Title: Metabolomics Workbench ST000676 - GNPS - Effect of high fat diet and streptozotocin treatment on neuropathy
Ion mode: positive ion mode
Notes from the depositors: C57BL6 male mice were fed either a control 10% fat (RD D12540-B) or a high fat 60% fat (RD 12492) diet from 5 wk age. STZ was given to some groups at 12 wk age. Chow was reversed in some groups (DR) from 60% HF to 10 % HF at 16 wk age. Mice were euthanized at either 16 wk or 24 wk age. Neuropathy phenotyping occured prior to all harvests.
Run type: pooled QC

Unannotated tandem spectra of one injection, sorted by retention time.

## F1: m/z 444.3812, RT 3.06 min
#Product m/z,RelativeIntensity
59.0627,32
310.2136,2
324.2319,3
363.3621,1
367.3170,2
381.3842,7
395.3097,3
408.3929,7
409.3522,4
409.3727,1
444.3839,100

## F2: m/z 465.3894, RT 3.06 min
#Product m/z,RelativeIntensity
75.0997,1
301.1423,6
323.2192,3
405.2012,2
405.2264,19
447.3831,6
448.1268,3
448.3628,3
465.3885,100

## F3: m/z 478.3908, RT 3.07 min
#Product m/z,RelativeIntensity
88.1133,81
167.9889,5
461.3710,5
478.3949,100

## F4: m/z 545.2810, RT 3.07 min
#Product m/z,RelativeIntensity
165.0300,3
183.0412,11
229.0026,27
379.1064,11
435.1700,100
545.2797,50

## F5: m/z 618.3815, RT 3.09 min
#Product m/z,RelativeIntensity
88.0746,9
88.1124,100
119.0838,19
133.1060,8
161.1347,19
229.1453,4
305.1668,10
307.1183,5
337.2326,17
338.2342,18
340.2972,5
397.2008,6
411.2110,4
435.1820,8
531.2874,35
541.3330,4
545.2544,9
573.2973,33
573.3162,23
573.3410,11

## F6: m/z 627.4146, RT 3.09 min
#Product m/z,RelativeIntensity
219.1719,87
301.1494,3
434.3620,5
434.3766,5
610.4105,18
627.4174,100

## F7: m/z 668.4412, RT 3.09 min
#Product m/z,RelativeIntensity
59.0616,10
393.0906,2
608.2604,4
608.4362,1
651.4980,4
668.4454,100

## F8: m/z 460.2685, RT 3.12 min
#Product m/z,RelativeIntensity
119.0855,21
135.0785,6
135.0845,2
281.1386,3
302.1391,3
309.2310,2
313.2715,8
397.1931,3
415.2160,49
425.3569,2
442.3766,3
443.2809,2
460.2719,100

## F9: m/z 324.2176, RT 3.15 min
#Product m/z,RelativeIntensity
88.1126,2
95.0827,2
149.0210,48
205.0851,18
279.1594,42
324.2203,100

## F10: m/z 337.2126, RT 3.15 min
#Product m/z,RelativeIntensity
59.0621,100
151.1372,4
216.9432,4
279.0987,5
337.2155,64

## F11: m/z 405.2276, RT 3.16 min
#Product m/z,RelativeIntensity
253.2478,3
273.1481,4
323.2228,66
345.2121,19
345.2300,6
364.2420,7
388.1803,5
405.2296,100

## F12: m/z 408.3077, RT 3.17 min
#Product m/z,RelativeIntensity
113.1322,7
136.0749,3
149.0230,100
167.0369,16
221.1783,19
250.1734,18
250.1875,5
261.1439,8
266.1759,9
279.1583,6
307.2451,6
307.2544,4
367.2861,35
367.3164,4
391.2829,68
391.3317,17
408.3059,44

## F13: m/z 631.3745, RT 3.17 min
#Product m/z,RelativeIntensity
59.0622,7
181.0139,2
233.1606,2
285.1587,1
335.2320,1
546.3700,2
571.2567,1
573.3146,2
631.3736,100

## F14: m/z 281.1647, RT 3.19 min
#Product m/z,RelativeIntensity
121.0281,5
122.0312,3
123.0343,4
149.0227,66
150.0270,93
151.0282,100
205.0846,5
206.0929,10
207.0897,19
245.2234,3
281.1676,37

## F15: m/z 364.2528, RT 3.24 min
#Product m/z,RelativeIntensity
71.0879,4
95.0866,4
253.2498,6
254.2578,7
255.2613,17
273.2672,4
323.2278,89
328.2925,7
329.2966,100
341.2283,4
346.3010,11
347.2392,3
347.3058,77
364.2490,6

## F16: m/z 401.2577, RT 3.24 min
#Product m/z,RelativeIntensity
173.1290,15
312.2799,13
312.2956,65
323.2249,100
327.1502,23
341.0861,9
341.2464,5
343.1989,5
343.2099,14
383.2353,10
383.2533,5
383.3279,5

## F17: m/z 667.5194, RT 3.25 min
#Product m/z,RelativeIntensity
309.2088,18
323.2240,16
327.2229,1
365.2394,1
383.2445,4
607.4955,10
665.3931,2
667.5190,100

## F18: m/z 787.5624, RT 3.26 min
#Product m/z,RelativeIntensity
184.0730,2
309.2124,11
383.2498,5
401.2596,3
443.2668,61
443.3459,2
635.4839,3
635.5042,3
653.5068,5
667.5205,4
727.5432,29
787.5606,100

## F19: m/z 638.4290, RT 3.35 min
#Product m/z,RelativeIntensity
59.0618,12
165.0302,3
297.1230,3
353.1867,6
354.1900,10
526.1846,2
526.2170,6
578.1901,2
581.2772,4
582.2795,29
603.4879,3
620.3208,2
621.2925,4
621.3201,4
638.4301,100

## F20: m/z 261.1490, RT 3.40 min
#Product m/z,RelativeIntensity
98.9759,100
99.9776,7
140.0058,13
158.0112,19
159.0276,9
159.0472,19
160.0331,19
160.0468,23
177.1534,10
201.0652,26

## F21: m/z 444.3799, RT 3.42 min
#Product m/z,RelativeIntensity
59.0619,82
119.0808,16
147.1154,9
163.1495,23
185.1081,45
323.2298,66
324.2262,100
324.2432,20
381.3780,36
383.9637,7
409.2578,7
409.3607,7
409.3878,15
427.3330,8
427.3794,30
427.4044,38

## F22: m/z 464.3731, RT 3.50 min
#Product m/z,RelativeIntensity
74.0968,100
165.0889,24
184.0717,4
223.0623,7
341.0040,6
429.0969,23
429.3678,5
446.3676,42
447.0748,10
447.0947,5
447.3977,7

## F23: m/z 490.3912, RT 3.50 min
#Product m/z,RelativeIntensity
83.0894,8
100.1135,100
313.2702,16
317.0990,6
391.2762,7
455.3327,23
455.3529,12

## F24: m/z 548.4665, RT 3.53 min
#Product m/z,RelativeIntensity
119.0859,21
133.0655,5
251.2017,5
263.1276,6
279.2306,4
397.2013,10
411.1801,4
513.4189,4
531.2744,100
531.4430,14
548.4600,13

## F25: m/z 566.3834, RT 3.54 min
#Product m/z,RelativeIntensity
119.0853,27
133.0618,3
399.2427,3
415.2843,8
510.1928,7
513.4267,4
531.4543,4
548.3676,16
549.3603,91
549.4564,5
566.3909,100

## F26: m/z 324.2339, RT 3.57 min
#Product m/z,RelativeIntensity
69.0718,6
112.0749,34
123.1156,6
146.0629,20
149.0230,100
179.1774,4
205.0857,39
264.2663,13
279.0925,4
279.1591,91
294.2755,6

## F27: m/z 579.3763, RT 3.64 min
#Product m/z,RelativeIntensity
301.1403,100
561.4912,9
579.3799,19

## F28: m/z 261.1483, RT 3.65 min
#Product m/z,RelativeIntensity
98.9766,100
140.0012,48
141.0017,81
158.9937,17
159.0310,83
159.0516,9
160.0380,52

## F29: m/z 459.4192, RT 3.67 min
#Product m/z,RelativeIntensity
59.0628,38
69.0460,11
88.1071,4
89.1155,4
301.1410,100
301.1651,7
338.9311,8
399.3043,42
442.3353,18
459.4205,82

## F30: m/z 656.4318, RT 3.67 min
#Product m/z,RelativeIntensity
59.0611,2
88.1140,11
266.1650,3
583.2372,2
594.3677,2
596.4019,17
596.4207,5
597.4135,3
621.4082,8
639.2905,13
639.3120,32
639.3449,16
656.4396,100

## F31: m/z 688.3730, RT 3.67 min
#Product m/z,RelativeIntensity
105.0706,6
119.0584,3
149.0240,2
167.0309,3
271.1388,2
279.1598,4
281.1663,3
285.1746,7
391.1978,2
391.2793,3
392.2761,5
393.2902,4
431.2289,25
483.1963,3
503.3106,4
511.2425,5
549.2708,14
551.2875,26
551.3163,4
644.3071,3
671.3393,54
688.3732,100

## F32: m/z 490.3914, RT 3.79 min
#Product m/z,RelativeIntensity
83.0884,4
100.1108,42
391.2986,7
490.3855,100

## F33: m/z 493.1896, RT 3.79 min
#Product m/z,RelativeIntensity
102.1292,14
103.0840,3
117.0095,22
347.1790,4
463.1833,69
475.3586,6
493.1888,100

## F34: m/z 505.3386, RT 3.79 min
#Product m/z,RelativeIntensity
59.0620,10
59.0715,4
115.1284,1
128.9538,3
133.0578,4
133.0692,1
337.2044,9
338.2198,2
338.2354,2
373.3083,12
470.3727,8
505.3321,100

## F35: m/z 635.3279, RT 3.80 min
#Product m/z,RelativeIntensity
59.0621,1
119.0849,1
163.1143,2
219.1754,4
223.0448,2
223.0515,1
241.1936,4
245.0699,1
271.2055,4
279.1182,1
281.1258,1
297.1239,1
335.1755,1
361.0942,4
467.1421,4
523.1980,11
579.2599,19
635.3240,100

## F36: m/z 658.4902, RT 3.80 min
#Product m/z,RelativeIntensity
59.0620,1
177.0896,20
459.2783,3
598.2418,4
598.2850,1
598.4093,7
598.4330,8
641.4443,3
641.5319,4
658.4853,100

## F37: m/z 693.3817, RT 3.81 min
#Product m/z,RelativeIntensity
59.0625,3
301.1350,5
302.1490,5
303.1340,1
303.1498,1
413.2660,10
414.2398,1
414.2695,17
415.2437,1
415.2744,11
657.4192,3
693.3762,100

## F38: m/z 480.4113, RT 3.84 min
#Product m/z,RelativeIntensity
88.1124,100
89.1153,42
90.1194,5
167.9925,26
281.0537,4
420.2283,3
427.3643,7
445.2594,3
445.3659,12
445.4109,4
462.2372,3
462.2601,12
462.4026,4
463.2765,7
463.3782,10
463.4028,6

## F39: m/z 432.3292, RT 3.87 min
#Product m/z,RelativeIntensity
107.0879,4
119.0857,37
135.0800,14
159.0646,11
281.1361,9
295.1120,3
355.2834,25
415.2115,100
415.2547,9

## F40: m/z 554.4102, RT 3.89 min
#Product m/z,RelativeIntensity
59.0626,4
129.0545,6
147.0626,7
165.0908,8
239.2357,11
355.0793,4
371.1013,10
385.2944,63
403.3058,86
494.3344,6
501.4771,4
518.4682,5
519.3719,10
519.4447,4
519.4892,5
537.3752,100

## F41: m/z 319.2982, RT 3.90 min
#Product m/z,RelativeIntensity
55.0557,4
67.0625,2
81.0658,2
81.0728,2
88.1154,5
93.0668,1
95.0836,8
123.1169,10
135.1132,8
214.9532,9
301.2783,9
319.3000,100

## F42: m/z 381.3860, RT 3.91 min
#Product m/z,RelativeIntensity
102.1270,100
103.0919,8
103.1315,48
142.0781,3
154.9354,7
381.3854,87

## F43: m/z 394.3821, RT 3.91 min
#Product m/z,RelativeIntensity
59.0624,65
71.0871,3
72.0922,2
116.1460,6
149.0238,22
150.0266,27
151.0272,24
151.0397,9
152.0293,22
168.0323,4
169.0410,7
195.1195,2
264.1629,5
281.1671,11
376.3241,8
377.3282,3
377.3556,3
394.3777,100

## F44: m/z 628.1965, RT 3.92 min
#Product m/z,RelativeIntensity
207.0317,5
223.0632,23
241.0742,4
266.9988,18
281.0483,17
297.0822,8
341.0155,15
355.0705,84
371.1009,100
389.1165,4
429.0878,15
445.1195,33
593.1567,10
611.1726,7
628.1973,91

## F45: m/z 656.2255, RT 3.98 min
#Product m/z,RelativeIntensity
223.0605,3
266.1674,2
355.0620,4
371.0935,1
371.1140,5
413.2445,1
582.2620,1
583.2469,6
593.9713,2
594.2792,1
595.8492,1
596.2558,1
596.4496,2
611.3088,2
620.3927,2
639.2824,2
639.3172,17
639.3570,2
656.2302,100

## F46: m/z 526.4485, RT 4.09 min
#Product m/z,RelativeIntensity
88.1134,11
88.1225,6
133.0877,4
185.0767,5
301.1303,6
327.1987,11
365.1485,12
365.2861,5
405.9422,10
413.2665,100
420.4415,22
438.4386,8
473.4321,25
491.4189,5
491.4412,45
508.3677,19
509.3945,5
509.4678,14

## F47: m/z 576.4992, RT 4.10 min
#Product m/z,RelativeIntensity
279.2315,75
447.3430,4
523.4491,4
541.4657,12
559.4691,100
576.4943,99

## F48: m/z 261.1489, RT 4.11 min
#Product m/z,RelativeIntensity
67.0590,10
98.9745,100
99.9791,86
140.0038,62
141.0072,35
144.9278,7
158.0766,15
160.0257,15
160.0352,18
201.0614,33
246.1487,27

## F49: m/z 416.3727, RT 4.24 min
#Product m/z,RelativeIntensity
88.1138,15
119.0867,13
131.0850,3
135.0786,5
191.1449,6
209.1491,6
343.2124,7
343.2333,7
371.3199,3
399.3147,4
399.3339,8
399.3636,13
416.3773,100

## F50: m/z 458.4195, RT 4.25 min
#Product m/z,RelativeIntensity
88.1119,100
153.0222,7
155.0287,4
373.3407,10
398.2912,42
405.3783,11

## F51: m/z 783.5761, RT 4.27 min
#Product m/z,RelativeIntensity
184.0710,8
185.0766,2
393.2976,36
413.2651,15
739.3183,2
765.5315,2
783.5671,100

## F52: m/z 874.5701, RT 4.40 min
#Product m/z,RelativeIntensity
59.0631,2
184.0758,2
413.2763,1
484.3592,2
579.5223,1
689.6459,21
689.6901,2
814.3674,1
814.4255,1
856.6293,2
871.7299,1
871.8244,1
874.5720,100

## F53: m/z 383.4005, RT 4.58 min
#Product m/z,RelativeIntensity
135.1160,2
301.1389,60
309.3156,2
309.3232,3
323.2272,5
338.3409,7
383.3972,100

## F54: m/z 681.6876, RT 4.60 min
#Product m/z,RelativeIntensity
335.1767,4
344.3492,16
453.1206,4
509.1838,18
565.2488,15
621.3094,100
681.6818,6

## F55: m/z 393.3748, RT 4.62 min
#Product m/z,RelativeIntensity
57.0719,4
67.0563,5
71.0872,5
109.1023,34
113.1315,3
114.1361,5
149.0225,100
150.0258,96
151.0277,56
167.0317,9
168.0369,13
169.0363,12
263.1606,4
267.2662,4
279.1576,3
280.1622,12
281.1669,12
393.3720,65

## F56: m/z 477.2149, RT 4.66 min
#Product m/z,RelativeIntensity
213.1634,4
215.1431,8
223.0512,12
243.1731,3
271.2055,16
279.1136,25
305.0333,13
335.1770,49
361.0960,33
417.1598,100
477.2176,6

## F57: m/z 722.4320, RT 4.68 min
#Product m/z,RelativeIntensity
102.1283,22
509.1858,3
565.2487,3
621.3118,49
722.4285,100

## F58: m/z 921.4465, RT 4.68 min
#Product m/z,RelativeIntensity
301.1413,17
643.2930,100
921.4462,73

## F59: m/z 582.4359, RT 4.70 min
#Product m/z,RelativeIntensity
223.0507,5
271.2092,3
279.1148,4
335.1818,4
413.3257,16
413.3444,5
431.3376,27
453.1136,5
453.1401,5
509.1729,8
509.1909,11
565.2481,100
565.4037,28
582.4327,15

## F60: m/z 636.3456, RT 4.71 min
#Product m/z,RelativeIntensity
219.1785,31
335.1586,7
565.2421,38
619.2960,23
619.3068,10
621.3000,100
621.3283,30

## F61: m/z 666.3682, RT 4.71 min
#Product m/z,RelativeIntensity
509.1861,12
565.2455,9
621.3116,99
666.3691,100

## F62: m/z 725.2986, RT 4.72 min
#Product m/z,RelativeIntensity
624.3192,7
643.2918,100
684.2311,10
725.2932,43

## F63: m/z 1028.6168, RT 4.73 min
#Product m/z,RelativeIntensity
509.1878,4
565.2471,7
621.3104,100
638.3351,40
1028.6149,15
